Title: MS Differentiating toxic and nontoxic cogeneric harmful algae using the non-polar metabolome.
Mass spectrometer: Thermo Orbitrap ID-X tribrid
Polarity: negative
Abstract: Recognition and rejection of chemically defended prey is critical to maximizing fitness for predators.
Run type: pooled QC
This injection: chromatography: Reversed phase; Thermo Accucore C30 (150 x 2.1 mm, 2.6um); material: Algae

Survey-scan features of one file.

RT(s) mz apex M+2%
56 571.312 2.5e5 -
56 359.207 2.5e5 -
56 353.197 2.5e5 -
56 527.287 2.5e5 -
56 569.333 1.8e5 -
56 710.362 1.7e5 -
56 387.239 1.7e5 -
56 423.185 1.7e5 -
56 599.343 1.6e5 -
56 500.259 1.4e5 -
56 501.308 1.3e5 -
56 643.333 1.3e5 -
56 631.333 1.2e5 -
57 469.245 3.4e5 -
57 573.291 3.3e5 -
57 373.223 3.2e5 -
57 323.186 2.7e5 -
57 401.254 2.5e5 -
57 329.197 2.3e5 -
57 173.436 1.9e5 -
57 601.323 1.6e5 -
57 701.174 1.3e5 -
57 627.338 1.1e5 -
58 221.082 5.4e5 -
58 159.975 3.5e5 -
58 471.261 3.1e5 -
58 269.122 2.9e5 -
58 381.228 2.4e5 -
58 529.303 2.1e5 -
58 321.171 1.4e5 -
58 481.245 1.3e5 -
58 313.202 7.7e5 -
58 269.176 6.3e5 -
58 399.239 5.1e5 -
58 343.212 4.0e5 -
58 411.239 3.7e5 -
58 485.276 3.2e5 -
58 453.250 2.3e5 -
58 249.153 2.2e5 -
58 613.322 2.0e5 -
58 688.325 2.0e5 -
58 599.307 1.8e5 -
58 309.171 1.7e5 -
58 213.150 1.5e5 -
59 267.161 1.8e5 -
59 173.926 1.2e5 -
59 451.234 1.2e5 -
59 243.161 4.2e5 -
59 672.269 2.1e5 -
59 1093.763 2.0e5 -
59 287.187 1.8e5 -
59 1596.041 1.7e5 -
59 235.134 1.6e5 -
59 553.303 1.5e5 -
60 683.429 5.2e5 -
60 355.212 5.0e5 -
60 357.228 4.8e5 -
60 443.265 3.3e5 -
60 512.961 3.0e5 -
60 499.292 2.5e5 -
60 359.126 2.1e5 -
60 515.287 2.1e5 -
60 559.312 1.9e5 -
60 684.327 1.4e5 -
60 455.185 1.2e5 -
60 567.317 1.2e5 -
60 333.171 1.2e5 -
60 339.217 6.9e5 -
60 213.056 3.6e5 -
60 281.176 3.1e5 -
60 589.334 3.1e5 -
60 418.974 1.6e5 -
60 1017.507 1.6e5 -
60 384.247 1.5e5 -
60 305.176 1.4e5 -
60 459.297 1.1e5 -
60 470.285 1.1e5 -
61 719.406 5.4e5 71
61 541.303 2.0e5 -
61 513.308 2.0e5 -
61 303.160 1.3e5 -
61 413.255 4.6e5 -
61 462.964 3.8e5 -
61 425.255 3.0e5 -
61 301.202 2.7e5 -
61 374.245 1.8e5 -
61 467.266 1.7e5 -
61 156.981 1.4e5 -
61 629.153 1.2e5 -
61 1128.727 1.2e5 -
62 457.281 3.5e5 -
62 371.244 2.9e5 -
62 685.426 1.7e5 -
62 437.201 1.7e5 -
62 191.108 1.6e5 -
62 421.254 1.2e5 -
62 227.165 1.1e5 -
63 487.292 1.9e5 -
63 555.317 1.6e5 -
63 481.281 1.6e5 -
63 639.358 1.5e5 -
63 583.312 1.5e5 -
63 337.202 1.4e5 -
63 486.280 1.2e5 -
63 353.233 4.6e5 -
63 525.308 1.7e5 -
63 182.987 1.3e5 -
64 383.244 4.8e5 -
64 257.176 3.5e5 -
64 1009.705 2.2e5 -
64 766.297 1.3e5 -
64 226.995 1.1e5 -
64 386.263 1.1e5 -
64 534.229 4.7e5 -
64 427.234 4.1e5 -
64 369.228 4.0e5 -
64 652.319 2.1e5 -
64 483.297 2.1e5 -
64 645.310 2.0e5 -
64 1158.622 2.0e5 -
64 297.125 1.5e5 -
64 341.004 1.4e5 -
64 359.244 1.3e5 -
64 655.337 1.2e5 -
64 488.238 1.2e5 -
65 420.251 4.8e5 -
65 638.354 4.1e5 -
65 469.281 2.9e5 -
65 439.270 2.6e5 -
65 622.359 2.4e5 -
65 493.318 2.3e5 -
65 717.169 2.1e5 -
65 511.292 2.1e5 -
65 1068.705 2.0e5 39
65 315.218 2.0e5 -
65 173.436 1.2e5 -
65 427.270 3.3e5 -
65 1166.654 2.2e5 -
65 295.192 2.2e5 -
65 351.181 2.0e5 -
65 395.244 1.9e5 -
65 585.328 1.5e5 -
65 515.324 1.4e5 -
65 557.332 1.3e5 -
66 385.259 4.2e5 -
66 642.290 2.5e5 64
66 387.286 1.7e5 -
66 239.129 1.5e5 -
66 337.238 1.5e5 -
66 807.490 1.5e5 -
67 293.176 6.1e5 -
67 453.286 2.4e5 -
67 409.260 1.9e5 -
68 309.153 1.9e5 -
69 367.249 6.7e5 -
69 432.188 2.9e5 -
69 269.130 2.9e5 -
70 297.207 7.1e5 -
70 1127.724 1.9e5 33
70 421.155 1.7e5 -
70 454.245 1.1e5 -
70 170.833 3.4e5 -
71 719.340 4.2e5 -
71 499.172 2.5e5 -
72 299.223 3.3e5 -
72 365.233 1.2e5 -
73 242.083 1.9e5 -
73 673.343 1.2e5 -
74 707.305 2.4e5 -
74 801.288 1.6e5 -
74 174.829 1.5e5 -
74 687.310 1.3e5 -
74 671.328 1.3e5 -
74 677.281 1.2e5 -
74 785.321 1.2e5 -
74 553.340 1.5e5 -
74 384.124 1.2e5 -
75 255.197 3.5e5 -
75 552.319 3.0e5 -
75 329.233 2.9e5 -
75 539.324 1.4e5 -
75 256.200 1.2e5 -
75 1081.718 1.1e5 -
75 172.830 2.1e5 -
75 723.375 1.7e5 -
76 441.286 3.8e5 -
76 289.181 2.4e5 -
76 368.252 1.7e5 -
76 423.275 1.6e5 -
76 425.291 4.5e5 -
77 1165.650 4.5e5 30
77 497.313 2.2e5 -
77 443.302 1.5e5 -
77 398.263 1.2e5 -
77 467.302 2.2e5 -
78 562.956 7.3e5 -
78 208.098 6.4e5 -
78 285.207 4.8e5 -
78 711.318 2.0e5 -
78 437.291 1.7e5 -
78 400.279 1.5e5 -
78 518.968 1.3e5 -
79 381.264 6.7e5 -
79 293.140 6.4e5 -
79 673.344 4.2e5 -
79 299.149 2.8e5 -
79 168.836 2.6e5 -
79 759.216 1.8e5 -
79 495.297 1.5e5 -
79 172.832 1.2e5 -
79 849.308 1.2e5 -
79 413.291 2.9e5 -
79 527.324 2.0e5 -
80 709.321 5.6e5 -
80 787.337 3.8e5 -
80 971.505 2.1e5 -
80 833.328 1.6e5 -
80 1393.701 1.3e5 -
80 397.260 4.7e5 -
80 323.223 4.4e5 -
80 269.213 2.2e5 -
80 555.353 2.0e5 -
80 583.348 1.6e5 -
80 239.068 1.5e5 -
80 382.268 1.5e5 -
80 429.286 1.4e5 -
80 674.347 1.4e5 -
80 215.165 1.4e5 -
80 699.341 1.2e5 -
81 325.184 5.1e5 -
81 455.302 3.9e5 -
81 415.270 3.2e5 -
81 485.313 2.4e5 -
81 567.353 1.4e5 -
81 426.294 1.3e5 -
81 543.282 1.3e5 -
81 343.249 4.9e5 -
81 411.275 3.2e5 -
81 585.364 1.3e5 -
81 529.339 1.3e5 -
82 399.275 5.0e5 -
82 471.297 2.7e5 -
82 807.436 2.3e5 -
82 554.333 2.1e5 -
82 271.228 1.4e5 -
82 571.348 1.4e5 -
82 483.258 1.2e5 -
82 369.264 7.1e5 -
82 547.251 3.4e5 -
82 624.271 3.1e5 -
82 499.329 2.3e5 -
82 329.270 1.4e5 -
83 309.207 2.5e5 -
83 387.275 1.5e5 -
83 344.252 1.1e5 -
84 463.271 4.4e5 -
84 401.291 1.6e5 -
84 833.403 3.9e5 -
84 546.257 3.5e5 -
84 337.238 2.5e5 -
85 669.258 7.3e5 -
85 536.345 6.0e5 -
85 511.329 2.4e5 -
85 456.305 1.4e5 -
85 293.213 5.0e5 -
85 326.242 2.8e5 -
85 370.268 1.9e5 -
85 1065.565 1.9e5 -
86 1127.723 1.9e5 -
86 509.277 5.9e5 -
86 357.264 2.2e5 -
86 415.249 1.4e5 -
87 821.452 5.6e5 20
87 395.280 4.6e5 -
87 469.318 2.7e5 -
87 572.271 1.9e5 -
87 277.145 1.8e5 -
87 313.175 1.2e5 -
87 464.274 1.2e5 -
87 291.197 5.7e5 -
87 315.196 1.6e5 -
87 229.181 1.5e5 -
87 593.242 1.5e5 -
87 279.164 1.4e5 -
88 321.174 5.9e5 -
88 1097.713 2.2e5 28
88 200.859 2.1e5 -
88 469.237 1.8e5 -
88 558.328 1.6e5 -
88 428.310 1.4e5 -
89 313.175 2.3e5 -
89 645.343 2.2e5 -
89 541.340 1.6e5 -
89 323.169 1.4e5 -
89 486.316 1.3e5 -
89 415.318 1.2e5 -
89 317.212 1.1e5 -
90 547.269 5.3e5 -
90 478.272 5.1e5 -
90 612.953 5.0e5 -
90 549.266 2.2e5 -
90 396.284 1.4e5 -
90 451.307 1.3e5 -
90 671.274 4.2e5 -
90 495.334 2.2e5 -
90 314.168 1.6e5 -
90 523.329 1.2e5 -
90 536.233 1.1e5 -
91 497.313 1.5e5 -
91 580.349 5.9e5 -
91 289.181 5.1e5 -
91 548.273 1.9e5 -
91 420.229 1.4e5 -
91 379.156 1.2e5 -
91 173.436 1.2e5 -
92 721.365 1.5e5 -
92 358.994 1.2e5 -
92 490.243 1.1e5 -
92 409.296 5.6e5 -
92 823.468 5.3e5 15
92 275.202 1.4e5 -
92 423.007 1.3e5 -
92 1025.479 1.2e5 -
92 751.406 1.2e5 -
93 625.284 5.6e5 -
93 772.504 3.9e5 -
93 1018.633 3.3e5 -
93 511.292 2.9e5 -
93 556.349 2.5e5 -
93 422.255 2.3e5 -
93 419.221 1.9e5 -
93 403.226 1.5e5 -
93 597.364 1.2e5 -
94 538.751 3.8e5 -
94 671.349 3.6e5 -
94 543.750 3.2e5 -
94 545.748 2.5e5 -
94 173.435 1.5e5 -
94 446.313 6.4e5 -
94 481.318 2.1e5 -
94 481.258 1.3e5 -
94 469.030 1.2e5 -
95 967.669 3.0e5 -
95 497.274 1.5e5 -
95 1067.701 1.5e5 -
95 560.343 1.2e5 -
95 546.743 3.9e5 -
95 496.306 2.8e5 -
95 574.321 2.7e5 -
96 410.299 1.9e5 -
96 463.217 3.6e5 -
97 353.200 5.5e5 -
97 881.418 1.5e5 -
97 295.228 1.3e5 -
98 341.212 4.6e5 -
98 359.222 3.0e5 -
98 1097.714 2.2e5 -
98 477.271 1.5e5 -
98 1022.505 1.5e5 -
99 383.223 2.4e5 -
99 707.344 6.2e5 -
99 263.166 1.5e5 -
99 736.323 1.3e5 -
99 466.295 1.3e5 -
100 720.344 1.7e5 -
101 895.434 1.5e5 -
101 249.150 1.3e5 -
101 299.259 1.3e5 -
101 411.254 2.3e5 -
101 327.190 1.6e5 -
101 611.379 1.3e5 -
101 1235.719 1.2e5 -
102 455.338 4.0e5 -
102 397.238 3.0e5 -
102 397.227 2.9e5 -
102 435.312 2.2e5 -
102 450.267 1.7e5 -
102 771.381 1.6e5 -
102 618.960 1.3e5 -
102 433.281 1.1e5 -
102 1144.680 2.4e5 31
102 441.253 1.8e5 -
102 440.310 1.3e5 -
102 464.256 1.1e5 -
103 674.352 5.1e5 -
103 371.280 4.2e5 -
103 513.344 2.8e5 -
103 651.300 1.8e5 -
103 546.345 7.5e5 -
103 596.336 6.9e5 32
103 483.333 3.8e5 -
103 788.975 1.9e5 -
103 465.323 1.5e5 -
103 863.499 1.5e5 -
103 471.333 1.5e5 -
103 573.283 1.4e5 -
103 581.369 1.3e5 -
103 506.304 1.3e5 -
103 501.287 1.2e5 -
103 1447.919 1.2e5 -
